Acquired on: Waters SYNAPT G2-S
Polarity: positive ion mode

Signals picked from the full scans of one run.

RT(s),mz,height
750,454.831,2.8e2
750,706.508,2.6e2
750,771.608,2.3e2
755,109.076,7.4e2
755,410.851,6.8e2
755,286.952,5.2e2
755,313.235,4.2e2
755,136.023,4.1e2
755,179.128,3.9e2
755,355.278,3.8e2
755,399.248,3.5e2
755,329.230,3.3e2
755,178.097,3.0e2
755,165.049,2.9e2
755,177.138,2.6e2
755,175.098,2.6e2
755,171.063,2.6e2
755,251.046,2.6e2
755,158.191,2.5e2
755,191.030,2.4e2
755,155.118,2.3e2
755,291.157,2.0e2
758,138.103,1.3e3
758,187.095,1.1e3
758,761.564,7.5e2
758,354.285,7.2e2
758,550.628,4.7e2
758,270.977,3.9e2
758,745.592,3.5e2
758,273.131,2.7e2
758,338.109,2.7e2
763,135.003,7.6e2
763,449.197,4.5e2
763,259.151,4.1e2
763,430.388,4.0e2
763,130.159,3.9e2
763,191.130,3.8e2
763,376.217,3.8e2
763,398.239,3.1e2
763,127.087,2.9e2
763,817.658,2.6e2
763,261.073,2.4e2
763,122.071,2.1e2
763,220.145,2.1e2
767,377.119,6.4e2
767,190.134,5.0e2
767,479.847,4.9e2
767,139.087,4.7e2
767,831.680,4.0e2
767,133.077,3.7e2
767,279.193,3.3e2
767,329.191,3.2e2
767,308.205,1.9e2
770,243.120,1.4e3
770,153.114,4.2e2
770,232.126,2.9e2
770,190.109,2.9e2
775,233.078,9.9e2
775,483.178,5.2e2
775,415.152,4.9e2
775,349.184,3.8e2
775,257.100,3.8e2
775,141.983,3.6e2
775,493.223,3.1e2
775,149.024,2.8e2
775,188.118,2.7e2
778,301.162,1.1e3
778,467.203,6.0e2
778,421.147,4.6e2
778,399.178,4.3e2
778,167.092,3.3e2
778,360.362,3.3e2
778,400.218,3.2e2
783,271.151,1.1e3
783,243.942,6.6e2
783,167.080,4.0e2
783,187.144,3.4e2
783,691.488,3.2e2
783,216.836,3.1e2
783,241.105,2.8e2
783,240.003,2.1e2
786,125.071,8.1e2
786,277.105,4.9e2
786,107.060,4.8e2
786,369.297,4.5e2
791,234.894,9.9e2
791,250.868,9.5e2
791,139.915,8.7e2
791,112.896,8.6e2
791,123.941,8.6e2
791,588.803,5.7e2
791,274.170,5.6e2
791,139.098,5.5e2
791,107.967,5.5e2
791,114.894,5.1e2
791,327.904,3.8e2
791,411.863,3.5e2
791,400.818,3.1e2
795,146.980,1.4e3
795,682.794,1.2e3
795,463.876,1.2e3
795,656.793,1.1e3
795,724.779,1.1e3
795,504.844,1.0e3
795,290.074,9.3e2
795,259.915,9.3e2
795,452.833,9.3e2
795,231.122,8.1e2
795,760.820,7.3e2
795,370.868,6.9e2
795,683.810,6.6e2
795,672.765,5.9e2
795,264.844,5.8e2
795,386.842,5.4e2
795,438.857,5.3e2
795,630.789,5.0e2
795,336.836,4.4e2
795,354.895,4.3e2
795,379.915,4.1e2
795,352.103,3.7e2
795,604.781,2.9e2
795,557.094,2.8e2
798,136.112,1.1e3
798,189.114,7.8e2
798,164.093,4.8e2
807,149.953,9.0e2
807,121.958,7.4e2
807,115.979,5.0e2
811,213.889,1.3e3
815,127.980,5.0e2
815,202.896,4.5e2
815,112.978,4.0e2
815,107.960,3.8e2
815,142.959,2.8e2
819,111.969,1.2e3
819,219.898,9.9e2
819,246.862,5.4e2
819,325.869,4.8e2
823,357.841,9.0e2
823,217.860,7.7e2
823,196.410,5.4e2
823,139.964,5.0e2
823,160.965,5.0e2
823,290.857,4.1e2
823,115.940,3.9e2
823,168.918,3.6e2
823,155.962,2.5e2
826,135.992,1.3e3
826,201.887,1.3e3
826,279.864,1.2e3
826,234.863,1.1e3
826,218.868,1.0e3
826,172.862,8.1e2
826,258.886,7.6e2
826,136.463,7.3e2
826,100.932,6.5e2
826,177.902,6.4e2
826,188.938,6.0e2
826,322.890,5.5e2
826,216.932,5.0e2
826,226.394,4.3e2
826,291.867,3.2e2
826,408.851,3.1e2
826,176.934,2.8e2
826,157.897,2.5e2
826,227.950,2.1e2
831,303.884,1.3e3
831,124.956,1.2e3
831,193.917,1.2e3
831,145.930,1.1e3
831,149.907,9.0e2
831,116.975,8.8e2
831,392.814,7.3e2
831,238.936,5.5e2
831,246.895,5.2e2
831,385.838,5.0e2
831,124.977,4.8e2
831,173.930,4.3e2
831,453.785,4.2e2
831,255.943,3.9e2
831,128.971,3.8e2
831,173.868,3.6e2
831,363.788,2.7e2
831,140.971,2.5e2
831,325.861,1.8e2
834,192.922,7.1e2
834,150.915,6.9e2
834,367.827,5.3e2
834,396.792,4.6e2
834,251.899,4.6e2
834,186.956,4.5e2
834,248.903,3.5e2
834,166.934,3.2e2
834,233.876,2.9e2
834,359.837,1.9e2
834,104.009,1.4e2
839,411.755,9.2e2
839,287.917,6.7e2
839,260.887,3.4e2
839,189.935,2.3e2
843,169.933,5.9e2
843,261.905,3.6e2
843,192.930,3.4e2
843,211.926,3.3e2
843,193.948,2.9e2
847,355.804,1.8e2
847,177.128,1.8e2
847,182.077,1.6e2
851,210.931,4.2e2
851,220.923,2.9e2
851,227.943,2.0e2
851,295.874,1.8e2
851,308.857,1.7e2
851,305.927,1.7e2
851,223.960,1.5e2
854,265.121,3.4e2
854,309.177,3.2e2
854,322.885,2.8e2
854,261.918,1.7e2
854,183.928,1.5e2
854,202.959,1.3e2
859,309.851,1.2e2
862,193.930,6.0e2
862,197.902,4.1e2
862,135.946,1.8e2
862,206.949,1.6e2
867,261.909,2.0e2
867,145.966,1.1e2
870,159.117,1.4e2
875,193.946,3.0e2
875,284.900,1.5e2
878,270.905,4.1e2
